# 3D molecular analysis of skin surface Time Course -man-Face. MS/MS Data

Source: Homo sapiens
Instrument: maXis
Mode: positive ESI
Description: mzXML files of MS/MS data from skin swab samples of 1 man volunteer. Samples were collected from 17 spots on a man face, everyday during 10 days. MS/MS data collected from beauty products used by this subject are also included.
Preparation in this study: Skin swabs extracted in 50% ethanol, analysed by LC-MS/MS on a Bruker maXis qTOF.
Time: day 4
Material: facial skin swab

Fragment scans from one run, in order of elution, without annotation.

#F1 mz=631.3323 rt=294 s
125.099/75.5
157.021/81.2
163.107/86.8
240.237/69.8
262.207/60.4
267.158/64.1
277.115/88.7
288.921/96.2
309.163/83.0
323.260/58.5
335.215/79.3
371.203/66.0
385.195/62.3
391.214/86.8
397.217/81.2
402.258/73.6
415.249/75.5
472.826/73.6
549.429/60.4
559.289/73.6
565.368/77.3
565.637/100.0
566.769/69.8
571.261/81.2
589.650/92.5
595.352/69.8
597.826/81.2
627.835/66.0

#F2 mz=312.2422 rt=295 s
105.034/57.2
109.099/63.5
113.848/84.2
116.061/82.6
151.159/65.1
161.189/9.5
181.898/25.4
183.138/61.9
189.108/55.6
189.972/7.9
223.215/58.7
252.070/11.1
253.190/39.7
263.080/74.6
265.141/65.1
266.208/49.2
267.968/54.0
270.905/74.6
275.246/38.1
277.221/65.1
294.178/58.7
295.225/100.0
296.264/36.5
309.359/61.9
310.217/55.6
310.272/84.2

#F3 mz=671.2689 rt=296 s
99.081/42.7
117.054/45.1
131.093/62.2
139.080/59.8
161.100/57.3
227.076/54.9
261.144/65.9
288.285/47.6
291.256/50.0
308.194/57.3
331.168/52.4
427.730/51.2
433.910/63.4
495.913/46.4
515.254/53.6
537.652/68.3
602.238/57.3
608.089/100.0
625.622/46.4
627.096/54.9
638.894/53.6
656.633/43.9
660.919/48.8
663.382/68.3
665.799/61.0
667.306/52.4
667.402/48.8
669.281/64.6

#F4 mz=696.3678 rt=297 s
171.134/59.4
352.254/62.5
365.283/82.8
381.220/53.1
398.300/50.0
407.247/81.2
417.176/56.2
437.179/50.0
437.287/86.0
461.277/56.2
467.311/76.6
470.081/50.0
495.155/53.1
501.259/57.8
560.244/68.7
587.008/76.6
599.696/84.4
618.296/90.6
632.310/68.7
639.347/51.5
647.325/50.0
653.963/86.0
673.726/84.4
685.395/57.8
685.916/75.0
693.862/100.0
693.920/92.2
694.374/57.8

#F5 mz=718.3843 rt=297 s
110.076/44.9
139.070/43.8
177.059/43.8
308.180/68.6
317.168/37.1
325.104/40.5
367.157/43.8
373.065/52.8
375.089/50.6
375.205/60.7
380.078/38.2
394.211/47.2
414.144/39.3
473.254/38.2
477.228/43.8
486.183/41.6
652.341/44.9
661.328/44.9
662.388/46.1
667.372/54.0
671.259/41.6
681.378/58.4
681.867/49.4
684.358/56.2
708.100/52.8
715.917/100.0
715.927/49.4
716.434/47.2

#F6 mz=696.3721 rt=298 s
90.981/46.8
122.132/58.3
171.132/53.2
172.146/62.0
243.102/54.4
255.253/48.1
261.131/51.9
266.105/44.3
269.126/41.8
294.242/100.0
323.141/55.7
326.826/59.5
369.229/83.6
369.240/45.6
369.251/58.3
377.263/55.7
381.170/64.6
463.259/41.8
558.329/44.3
574.725/46.8
659.514/48.1
660.332/57.0
686.402/54.4
692.370/43.1
693.360/44.3
693.454/96.2
693.926/88.6
694.403/53.2

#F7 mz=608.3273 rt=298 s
124.084/51.3
125.108/52.7
218.924/47.3
248.171/51.3
270.977/70.2
288.928/44.6
294.240/73.0
295.244/100.0
304.144/47.3
307.196/50.0
313.201/62.2
316.294/75.7
319.096/52.7
338.254/56.7
371.149/50.0
411.246/51.3
423.141/47.3
434.035/50.0
447.182/75.7
485.101/62.2
516.285/81.1
517.285/50.0
555.352/48.6
569.331/48.6
572.403/56.7
605.369/47.3
605.574/66.2
606.336/70.2

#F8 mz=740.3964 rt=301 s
90.085/57.9
151.112/48.7
167.112/59.2
193.109/57.9
239.146/50.0
243.130/50.0
245.123/59.2
280.257/59.2
338.260/86.9
361.186/59.2
371.234/52.6
414.242/56.6
437.113/60.5
459.249/63.1
503.111/50.0
510.913/63.1
525.292/51.3
674.887/61.8
675.376/63.1
675.857/60.5
683.063/52.6
697.075/57.9
698.048/51.3
729.446/72.3
729.923/67.1
736.440/82.9
737.928/85.5
738.438/100.0

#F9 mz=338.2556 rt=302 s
108.935/75.0
191.894/85.4
216.850/10.4
223.909/68.7
232.156/68.7
237.122/66.7
241.893/91.7
279.120/100.0
295.155/83.3
297.104/79.2
317.676/62.5
320.285/95.8
333.214/45.8
335.212/50.0
336.220/83.3
336.262/60.4
336.416/22.9

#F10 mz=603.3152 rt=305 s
176.038/61.6
256.007/61.6
260.241/49.3
273.147/56.1
277.141/100.0
278.148/68.5
283.081/61.6
302.120/56.1
321.215/71.2
335.146/47.9
339.140/56.1
350.255/52.0
359.180/58.9
383.228/49.3
385.229/45.2
404.140/79.4
413.084/50.7
413.262/63.0
441.250/57.5
452.183/69.8
459.219/49.3
569.326/46.6
574.628/56.1
585.269/60.3
599.827/58.9
601.208/65.7
601.259/47.9
601.320/53.4

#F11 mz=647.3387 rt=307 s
121.865/88.1
186.914/52.5
192.076/78.0
205.080/55.9
219.192/69.5
272.260/67.8
285.161/57.6
287.080/81.3
319.188/59.3
320.202/74.6
323.176/66.1
335.208/59.3
341.203/66.1
409.218/67.8
411.754/66.1
449.225/57.6
522.685/84.7
525.391/74.6
533.281/67.8
601.374/100.0
604.394/66.1
610.285/54.2
630.395/57.6
641.034/78.0
643.359/54.2
644.384/79.6
645.290/78.0
645.400/62.7

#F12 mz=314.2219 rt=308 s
137.092/95.9
158.973/28.6
171.103/61.2
175.081/73.5
189.111/79.6
201.097/93.9
211.028/79.6
212.197/75.5
214.077/85.7
215.034/83.7
237.956/55.1
238.856/67.3
239.161/22.4
239.256/24.5
251.202/77.6
254.255/46.9
271.265/59.2
277.221/67.3
278.256/83.7
295.189/51.0
298.203/95.9
299.259/85.7
303.346/46.9
311.220/71.4
312.216/100.0

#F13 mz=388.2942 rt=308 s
174.147/75.3
208.046/52.3
245.073/52.3
252.064/72.3
265.961/30.8
266.920/18.5
299.197/76.9
306.233/60.0
322.275/43.1
325.118/53.8
344.254/52.3
349.131/15.4
350.013/80.0
352.314/100.0
357.214/49.2
359.131/38.4
370.248/43.1
384.823/16.9
386.261/58.4

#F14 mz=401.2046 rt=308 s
135.002/77.3
220.198/90.9
245.896/100.0
289.176/63.7
291.205/54.5
294.943/29.5
317.179/59.1
334.236/56.8
357.236/63.7
381.255/93.2
384.253/77.3
385.237/72.8
387.220/86.4
399.222/56.8
399.267/68.2
399.313/88.6

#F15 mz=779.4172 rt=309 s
103.934/58.3
138.995/78.3
192.819/70.0
199.177/70.0
249.122/93.3
299.194/75.0
312.155/66.7
325.162/73.3
367.203/78.3
373.184/60.0
401.165/68.3
413.137/85.0
444.068/60.0
603.396/70.0
614.856/73.3
644.678/65.0
670.785/68.3
671.378/56.7
674.528/100.0
756.301/58.3
757.621/70.0
759.057/56.7
766.770/71.7
768.805/81.7
770.340/63.3
775.541/61.7
776.434/63.3
777.194/81.7

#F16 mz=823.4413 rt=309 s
145.029/76.4
157.084/76.4
209.078/78.2
285.181/87.3
330.846/65.5
355.302/80.0
409.154/58.2
437.171/69.1
444.328/65.5
529.648/81.8
541.263/81.8
550.895/78.2
565.334/78.2
604.786/65.5
655.369/70.9
665.040/76.4
679.355/58.2
680.356/78.2
723.072/67.3
729.138/100.0
753.343/78.2
765.585/89.1
768.330/60.0
771.445/61.8
788.124/61.8
791.357/67.3
809.420/67.3
819.440/58.2

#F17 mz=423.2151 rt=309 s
109.097/20.1
154.983/24.5
178.059/36.5
187.113/28.3
195.089/21.4
197.138/26.4
216.921/32.7
233.115/18.9
260.077/29.6
261.131/29.6
261.224/29.6
274.142/27.7
310.274/28.3
310.662/19.5
322.332/33.3
329.251/24.5
337.204/18.9
353.174/28.9
359.214/23.9
364.082/17.6
364.678/25.8
380.257/18.2
382.138/18.2
389.181/18.2
402.183/18.2
405.198/18.2
421.226/27.7
421.266/100.0

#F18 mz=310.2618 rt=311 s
86.935/22.3
100.880/20.8
104.920/13.8
121.157/16.9
141.087/23.1
153.088/11.5
192.068/37.7
195.184/35.4
202.988/23.8
249.156/23.1
299.142/31.5
300.152/26.9
306.955/6.9
308.125/100.0
308.264/20.8

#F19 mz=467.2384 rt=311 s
124.075/61.9
219.054/58.7
238.737/61.9
250.175/68.2
255.085/69.8
261.109/63.5
265.015/41.3
279.147/54.0
305.165/49.2
309.930/57.1
327.200/50.8
339.170/34.9
349.202/66.7
382.247/100.0
383.205/63.5
385.769/31.7
386.681/25.4
407.256/54.0
410.197/50.8
452.277/74.6
462.377/33.3
465.209/57.1
465.225/47.6
465.297/47.6
465.373/46.0

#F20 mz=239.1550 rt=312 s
135.114/51.2
147.110/54.7
166.811/55.8
176.009/17.4
197.023/41.9
198.123/26.7
204.143/37.2
216.036/39.5
216.748/53.5
220.098/59.3
223.204/20.9
234.067/39.5
237.110/100.0
237.156/50.0

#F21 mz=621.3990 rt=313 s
108.952/65.1
153.091/63.9
175.927/51.8
212.906/51.8
220.934/49.4
221.124/66.3
235.103/59.1
251.130/47.0
260.765/44.6
273.157/53.0
304.286/45.8
305.176/50.6
307.189/59.1
331.208/44.6
332.212/43.4
337.218/68.7
374.951/51.8
403.285/61.5
405.262/51.8
445.189/61.5
483.156/45.8
487.110/49.4
490.847/63.9
560.254/50.6
603.650/56.7
618.286/43.4
619.039/45.8
619.388/100.0

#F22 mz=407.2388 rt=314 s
97.991/57.1
121.041/54.5
131.976/53.3
135.120/53.3
146.868/41.5
165.974/44.2
229.199/71.4
245.132/66.3
252.134/89.6
271.052/46.8
295.183/40.3
296.247/57.1
297.114/49.3
304.151/46.8
321.133/44.2
323.126/41.5
326.189/54.5
339.115/35.1
353.182/61.0
362.276/39.0
365.180/46.8
374.955/49.3
389.142/46.8
389.240/100.0
390.163/53.3
391.348/37.7
405.230/40.3
405.258/50.7

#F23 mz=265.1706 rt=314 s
144.014/60.8
145.098/98.1
161.095/41.2
189.174/100.0
221.085/74.5
223.028/39.2
245.188/64.7
263.081/33.3
263.124/88.3
263.165/78.5

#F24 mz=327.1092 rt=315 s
95.083/56.6
97.098/75.0
181.085/73.3
195.097/90.0
209.112/55.0
229.087/65.0
243.083/60.0
259.772/10.0
261.118/80.0
262.258/68.3
264.276/78.3
271.144/86.6
285.283/73.3
292.265/70.0
293.223/43.3
294.286/100.0
307.213/70.0
309.264/71.6
312.284/56.6
325.183/56.6
325.218/73.3
325.265/65.0
325.323/45.0

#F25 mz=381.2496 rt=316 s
93.048/15.4
132.010/9.2
141.825/7.3
151.154/17.6
196.964/15.0
201.145/14.6
229.145/5.5
261.916/12.1
265.241/15.0
271.157/13.5
275.745/14.6
285.312/15.0
297.125/15.7
297.914/7.3
298.113/13.2
299.014/8.4
300.010/8.4
317.126/16.8
339.918/9.2
343.221/7.7
344.258/13.2
353.945/15.0
365.233/14.3
368.130/12.5
377.158/13.2
379.196/14.6
379.239/11.0
381.255/100.0

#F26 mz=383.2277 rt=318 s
129.824/22.6
130.979/17.6
154.847/8.2
162.064/15.7
177.942/22.0
197.121/25.2
273.128/23.3
273.246/15.1
293.196/19.5
298.162/17.6
299.197/23.3
319.235/27.7
329.374/12.0
331.263/5.0
340.168/22.6
341.112/25.8
341.906/25.8
343.122/26.4
350.189/13.8
365.131/18.9
379.827/8.2
380.254/18.2
380.720/25.2
381.182/26.4
381.258/100.0

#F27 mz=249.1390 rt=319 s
124.939/86.4
126.101/70.5
153.088/100.0
191.035/43.2
203.141/86.4
207.232/50.0
209.113/65.9
214.970/68.2
217.097/97.8
247.169/75.0

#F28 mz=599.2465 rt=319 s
110.031/20.1
111.077/26.4
115.075/23.3
136.922/28.6
141.092/28.0
142.938/43.9
144.931/23.8
171.137/26.4
189.161/19.0
207.097/24.3
244.136/22.2
274.828/25.4
288.289/23.3
293.172/20.1
309.205/23.3
311.123/100.0
329.093/21.2
336.237/22.7
341.101/21.7
382.115/22.7
397.221/27.5
439.254/21.2
537.256/22.7
559.317/21.2
585.308/26.4
594.440/28.6
596.261/22.2
597.296/31.7

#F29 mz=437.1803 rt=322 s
156.927/46.2
170.846/38.8
174.932/63.7
189.073/37.5
191.126/48.7
280.242/70.0
281.256/36.2
314.943/43.7
325.122/40.0
342.131/55.0
343.136/48.7
350.106/62.5
353.893/52.5
357.271/50.0
360.245/47.5
378.230/51.3
383.166/48.7
394.215/50.0
395.127/55.0
399.282/71.3
409.093/43.7
414.169/41.3
417.700/57.5
428.817/45.0
434.256/57.5
434.292/45.0
435.238/100.0
435.275/40.0

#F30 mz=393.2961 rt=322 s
111.071/57.0
111.115/61.1
144.033/45.8
145.113/40.3
181.967/45.8
184.144/50.0
195.125/45.8
209.936/63.9
223.950/59.8
234.155/51.4
249.203/76.4
268.258/57.0
282.281/40.3
290.238/97.2
298.303/51.4
311.135/100.0
313.133/59.8
313.228/57.0
313.905/41.7
323.130/54.2
323.205/77.8
335.048/45.8
335.310/66.7
341.119/40.3
350.326/54.2
351.172/43.1
391.245/50.0
391.387/45.8
